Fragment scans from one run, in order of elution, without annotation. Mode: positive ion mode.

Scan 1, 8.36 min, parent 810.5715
201.0381 / 87.16 | 203.0527 / 61.52 | 313.1268 / 26.44 | 348.2881 / 41.85 | 418.3298 / 47.29 |
432.3446 / 29.10 | 640.4048 / 30.49 | 664.4045 / 100.00 | 665.4080 / 46.31 | 810.5745 / 82.71

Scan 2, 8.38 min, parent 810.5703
184.0740 / 100.00 | 201.0367 / 90.14 | 202.0469 / 40.38 | 203.0521 / 39.06 | 348.2891 / 43.77 |
418.3268 / 48.27 | 432.3501 / 36.52 | 474.3536 / 77.69 | 664.4011 / 74.27 | 810.5699 / 68.02

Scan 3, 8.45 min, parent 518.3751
249.0676 / 8.09 | 305.1300 / 37.01 | 361.1917 / 100.00 | 362.1947 / 17.88 | 417.2537 / 37.89 |
418.2552 / 13.68 | 473.3193 / 7.79

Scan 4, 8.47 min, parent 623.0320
393.9691 / 23.04 | 413.9766 / 12.48 | 415.9721 / 11.45 | 455.9883 / 16.51 | 475.9920 / 21.41 |
477.9884 / 36.96 | 540.0062 / 97.16 | 558.0159 / 28.25 | 620.7073 / 11.33 | 623.0319 / 100.00

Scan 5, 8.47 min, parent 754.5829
137.1361 / 7.09 | 145.1025 / 7.14 | 184.0730 / 100.00 | 245.2259 / 15.30 | 257.2237 / 21.40 |
274.2539 / 41.46 | 275.2361 / 33.06 | 292.2624 / 12.74 | 575.5086 / 9.28 | 736.5688 / 6.93

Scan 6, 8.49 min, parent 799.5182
184.0736 / 36.55 | 315.1067 / 6.73 | 340.3923 / 100.00 | 341.3961 / 23.72 | 347.1783 / 4.29 |
559.3085 / 5.10 | 799.5232 / 56.49

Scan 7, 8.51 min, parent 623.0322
393.9709 / 17.58 | 413.9766 / 11.86 | 415.9731 / 12.15 | 455.9873 / 17.26 | 475.9942 / 15.89 |
477.9893 / 31.08 | 540.0056 / 87.71 | 541.0102 / 10.08 | 558.0181 / 32.10 | 623.0325 / 100.00

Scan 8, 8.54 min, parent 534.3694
205.1558 / 10.92 | 265.0586 / 13.99 | 282.2766 / 32.86 | 295.2763 / 11.88 | 321.1261 / 45.97 |
322.1325 / 20.12 | 377.1859 / 100.00 | 378.1904 / 27.69 | 433.2443 / 51.81 | 531.4410 / 13.32

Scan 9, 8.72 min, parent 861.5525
163.1104 / 22.92 | 208.2078 / 31.86 | 259.1690 / 22.14 | 271.1298 / 22.30 | 415.1729 / 100.00 |
416.1803 / 45.68 | 471.2350 / 95.46 | 472.2393 / 33.94 | 527.3022 / 70.07 | 563.2241 / 22.56

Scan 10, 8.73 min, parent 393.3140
171.1141 / 22.99 | 172.1185 / 21.80 | 173.0932 / 26.66 | 183.1158 / 21.57 | 195.1176 / 23.61 |
197.1315 / 21.34 | 214.1369 / 23.77 | 228.1477 / 20.24 | 268.1848 / 21.64 | 393.3149 / 100.00

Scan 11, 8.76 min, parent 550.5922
95.0861 / 1.46 | 268.1667 / 6.98 | 276.2693 / 5.02 | 284.3310 / 2.65 | 294.2886 / 1.58 |
298.3420 / 1.74 | 534.5577 / 1.49 | 534.5963 / 1.45 | 548.5748 / 2.50 | 550.5922 / 100.00

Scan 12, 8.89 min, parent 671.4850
209.1137 / 18.52 | 335.2189 / 18.10 | 391.2412 / 18.52 | 418.2686 / 17.40 | 431.2736 / 55.86 |
445.2873 / 18.41 | 542.3941 / 47.41 | 583.3972 / 100.00 | 584.3972 / 38.33 | 671.4865 / 32.74

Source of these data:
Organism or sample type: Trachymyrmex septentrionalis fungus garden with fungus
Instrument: maXis
Extract: dichloromethane-methanol 2:1
Method: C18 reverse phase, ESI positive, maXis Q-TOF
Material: fungus garden
Strain: JKS1884
Dataset: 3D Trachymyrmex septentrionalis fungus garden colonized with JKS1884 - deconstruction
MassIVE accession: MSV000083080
